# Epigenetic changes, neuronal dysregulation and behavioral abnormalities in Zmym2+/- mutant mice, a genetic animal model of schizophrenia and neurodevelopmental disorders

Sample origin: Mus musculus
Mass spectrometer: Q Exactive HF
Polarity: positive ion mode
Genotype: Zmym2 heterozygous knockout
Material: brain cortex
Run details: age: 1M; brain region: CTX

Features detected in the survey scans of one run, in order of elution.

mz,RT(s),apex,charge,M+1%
100.076,573,2.2e6,-,-
118.087,573,2.1e6,-,-
147.113,573,9.6e5,-,-
100.076,573,2.1e6,-,-
84.960,573,7.9e5,-,-
130.087,573,7.6e5,-,-
146.118,574,3.2e5,-,-
151.035,574,2.9e5,-,-
72.081,574,4.1e5,-,-
247.167,575,3.0e6,-,-
118.087,575,2.3e6,-,-
100.076,575,2.3e6,-,-
198.186,575,1.9e6,-,-
74.097,575,1.6e6,-,-
104.107,575,1.5e6,-,-
124.087,575,1.3e6,-,-
114.067,575,1.3e6,-,-
148.061,575,5.9e5,-,-
104.071,575,5.6e5,-,-
158.027,575,4.6e5,-,-
118.065,575,2.9e5,-,-
157.080,575,2.6e5,-,-
110.072,575,2.5e5,-,-
130.087,575,3.2e6,-,-
133.097,575,4.4e5,1,7
133.081,575,3.7e5,-,-
148.061,575,5.3e5,-,-
116.071,576,4.2e5,-,-
176.123,576,1.4e6,-,-
158.027,576,5.0e5,-,-
170.033,576,3.8e5,-,-
189.135,577,2.7e6,1,8
84.081,577,1.3e6,1,5
129.103,577,3.4e5,1,7
198.186,577,1.8e6,-,-
84.960,577,7.3e5,-,-
169.095,577,2.5e5,1,9
72.081,577,2.4e6,1,5
196.170,577,1.0e6,-,-
158.027,577,4.5e5,-,-
